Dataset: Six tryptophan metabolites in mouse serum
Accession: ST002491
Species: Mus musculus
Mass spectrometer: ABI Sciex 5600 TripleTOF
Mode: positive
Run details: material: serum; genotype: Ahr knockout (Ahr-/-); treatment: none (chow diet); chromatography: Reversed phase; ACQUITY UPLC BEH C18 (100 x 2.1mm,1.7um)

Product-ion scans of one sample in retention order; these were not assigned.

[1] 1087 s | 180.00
m/e  INTENSITY
65.0409  1.000
68.0576  0.511
73.0248  0.397
96.0870  0.456
136.1183  0.543

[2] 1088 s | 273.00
m/e  INTENSITY
57.0717  0.236
67.0534  0.384
79.0556  0.278
255.1764  1.000

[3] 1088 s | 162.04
m/e  INTENSITY
70.0645  0.208
73.0277  1.000
77.0405  0.136
116.0694  0.797
116.0857  0.100
120.0821  0.170
144.0576  0.186
146.0978  0.188

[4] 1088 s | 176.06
m/e  INTENSITY
92.9029  0.747
132.0794  0.594
134.9295  1.000
160.1079  0.218

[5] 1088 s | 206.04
m/e  INTENSITY
56.9667  0.989
73.0249  0.373
131.0004  1.000

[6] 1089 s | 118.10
m/e  INTENSITY
55.9359  0.049
58.0650  1.000
59.0725  0.335
59.9300  0.122
61.9266  0.042
71.9276  0.060
72.9340  0.046
76.9293  0.062

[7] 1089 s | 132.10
m/e  INTENSITY
61.9257  0.028
62.9290  1.000
63.9283  0.043
90.9029  0.329
103.9561  0.522

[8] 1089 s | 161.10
m/e  INTENSITY
57.9318  0.130
65.0397  0.184
67.0529  0.094
77.0364  0.205
79.0522  0.305
81.0674  0.154
91.0546  1.000
105.0712  0.913
115.0564  0.368
117.0673  0.185
117.0772  0.124
119.0839  0.405
133.0636  0.731
133.0951  0.132
133.1055  0.504
145.0810  0.275
146.0839  0.552

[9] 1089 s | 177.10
m/e  INTENSITY
57.9337  0.188
59.9309  0.082
65.0368  0.028
65.0443  0.057
67.0517  0.058
93.0334  0.136
94.8978  0.978
100.9574  0.159
117.0649  0.076
135.9237  1.000
149.0207  0.912
161.1131  0.268

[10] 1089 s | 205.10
m/e  INTENSITY
79.0574  0.606
81.0702  0.682
93.0734  0.876
121.0982  1.000
131.0004  0.867
149.0204  0.185
149.0311  0.832

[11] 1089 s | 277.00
m/e  INTENSITY
57.0690  0.493
133.0692  0.752
235.1637  1.000

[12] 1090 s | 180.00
m/e  INTENSITY
95.0820  1.000

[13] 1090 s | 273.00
m/e  INTENSITY
95.0875  1.000
228.1958  0.232

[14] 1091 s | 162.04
m/e  INTENSITY
70.0625  0.160
73.0291  1.000
98.9654  0.203
116.0473  0.110
116.0704  0.702
131.0719  0.263
146.0982  0.232
147.1058  0.031

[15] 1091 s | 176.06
m/e  INTENSITY
91.0558  0.109
93.9002  1.000
134.9292  0.932

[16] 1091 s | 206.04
m/e  INTENSITY
56.9659  0.066
71.0889  0.074
73.0291  0.224
131.0064  1.000

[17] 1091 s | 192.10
m/e  INTENSITY
59.9288  1.000

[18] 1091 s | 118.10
m/e  INTENSITY
57.9390  0.023
58.0653  1.000
59.0733  0.306
59.9302  0.180
61.9279  0.066
72.9387  0.118
76.9337  0.188

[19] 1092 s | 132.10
m/e  INTENSITY
61.9274  0.025
62.9283  1.000
73.9369  0.073
86.0964  0.039
90.9010  0.081
90.9077  0.061
102.9558  0.086
103.9542  0.373

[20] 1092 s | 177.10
m/e  INTENSITY
59.9334  0.036
65.0377  0.076
94.9020  0.970
117.0714  0.203
121.0261  0.310
121.0554  0.207
135.0783  0.055
135.9267  0.898
149.0231  0.642
177.0982  1.000

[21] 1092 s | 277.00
m/e  INTENSITY
77.0377  0.079
199.0278  0.765
205.0912  0.129
217.8649  1.000
221.1462  0.537

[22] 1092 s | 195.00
m/e  INTENSITY
51.0236  0.090
65.0359  0.062
77.0399  0.444
93.0323  0.054
95.0499  0.583
121.0298  0.542
121.1048  0.046
139.0418  0.123
149.0595  0.405
149.1303  0.034
159.1195  0.035
163.0781  0.178
167.0705  1.000

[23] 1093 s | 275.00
m/e  INTENSITY
133.9299  1.000

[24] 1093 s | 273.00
m/e  INTENSITY
95.0816  0.235
228.1951  1.000
245.1210  0.566

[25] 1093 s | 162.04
m/e  INTENSITY
70.0644  0.086
73.0280  1.000
79.0522  0.033
99.9720  0.112
115.9621  0.040
116.0502  0.080
116.0737  0.554
133.0661  0.022
146.0980  0.180

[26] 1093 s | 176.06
m/e  INTENSITY
92.9043  0.635
93.9019  0.511
131.0733  0.302
133.9305  0.152
134.0980  0.305
160.1125  1.000

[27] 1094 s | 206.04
m/e  INTENSITY
56.9648  0.172
66.0364  0.742
119.9571  1.000

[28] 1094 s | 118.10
m/e  INTENSITY
55.9358  0.063
57.8906  0.022
58.0650  1.000
58.0895  0.022
59.0741  0.259
59.9285  0.089
59.9335  0.022
61.9261  0.067
71.9275  0.139
72.9367  0.097
76.9342  0.240
89.9419  0.054

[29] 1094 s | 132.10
m/e  INTENSITY
61.9272  0.136
62.9281  1.000
63.9280  0.052
71.9238  0.028
90.8994  0.147
103.9544  0.414
121.9621  0.054

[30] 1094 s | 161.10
m/e  INTENSITY
91.0564  0.255
103.0494  0.406
133.0705  1.000
145.0804  0.482
146.0793  0.645

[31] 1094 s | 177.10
m/e  INTENSITY
57.9355  0.451
91.0571  0.243
94.8995  0.730
121.0278  0.186
135.9265  1.000
149.0293  0.672
158.9554  0.107

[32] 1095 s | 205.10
m/e  INTENSITY
117.9626  0.078
123.0781  1.000
147.0542  0.087
149.0314  0.352
159.1165  0.091

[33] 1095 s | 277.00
m/e  INTENSITY
107.0065  0.710
135.9235  1.000
189.1213  0.236

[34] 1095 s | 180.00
m/e  INTENSITY
73.0318  1.000
79.0559  0.520
152.0888  0.722

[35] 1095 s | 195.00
m/e  INTENSITY
65.0372  0.117
77.0398  0.575
89.0559  0.059
93.0305  0.161
93.0380  0.050
95.0498  1.000
95.0850  0.020
121.0289  0.898
121.0635  0.046
123.0808  0.023
137.0589  0.073
149.0597  0.422
163.0722  0.252
167.0723  0.947
170.8314  0.109
177.0951  0.028

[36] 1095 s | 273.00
m/e  INTENSITY
73.0290  1.000
95.0823  0.285
125.8730  0.328
175.1366  0.775
175.1460  0.387
228.1911  0.884

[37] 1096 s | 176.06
m/e  INTENSITY
77.0381  0.756
134.9279  1.000
160.1115  0.545

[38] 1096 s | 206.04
m/e  INTENSITY
123.0814  1.000

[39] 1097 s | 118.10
m/e  INTENSITY
58.0651  1.000
59.0735  0.242
59.9288  0.170
61.9272  0.054
71.9287  0.026
72.9361  0.079
72.9442  0.032
76.9325  0.154
89.9350  0.070

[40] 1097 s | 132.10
m/e  INTENSITY
61.9282  0.061
62.9281  1.000
72.9363  0.030
90.8999  0.200
90.9135  0.033
90.9458  0.066
103.9562  0.357
103.9821  0.071

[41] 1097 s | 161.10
m/e  INTENSITY
56.9646  0.589
105.0775  1.000
119.0829  0.567
133.0632  0.525
146.0785  0.864

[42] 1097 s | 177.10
m/e  INTENSITY
57.9361  0.107
59.9310  0.218
65.0358  0.125
77.0375  0.074
91.0536  0.161
94.8992  0.966
98.9589  0.112
100.9587  0.141
121.0271  0.139
121.0990  0.124
135.1165  0.131
135.9258  1.000
149.0292  0.206

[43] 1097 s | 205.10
m/e  INTENSITY
91.0542  0.085
123.0821  1.000
123.0923  0.591
127.0482  0.400
131.0885  0.102
135.1173  0.103
149.0211  0.867

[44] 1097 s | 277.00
m/e  INTENSITY
199.0292  0.230
235.1691  1.000

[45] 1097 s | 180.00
m/e  INTENSITY
108.0804  1.000
136.0846  0.748

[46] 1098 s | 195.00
m/e  INTENSITY
50.0158  0.052
51.0211  0.119
65.0392  0.089
67.0530  0.030
75.0416  0.032
77.0396  0.489
93.0354  0.169
95.0496  0.873
107.0847  0.029
121.0285  0.849
123.0798  0.102
139.0365  0.087
149.0562  0.422
152.0616  0.068
163.0748  0.400
167.0714  1.000
177.1287  0.074

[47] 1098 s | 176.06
m/e  INTENSITY
95.0616  0.281
133.9289  1.000
146.0903  0.348

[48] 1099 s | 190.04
m/e  INTENSITY
57.9344  1.000

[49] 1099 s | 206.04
m/e  INTENSITY
124.0921  1.000

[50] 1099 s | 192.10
m/e  INTENSITY
105.9534  1.000

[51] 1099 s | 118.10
m/e  INTENSITY
55.9377  0.021
58.0653  1.000
59.0733  0.435
59.9300  0.085
61.9262  0.045
61.9326  0.045
72.9374  0.118
76.9315  0.113
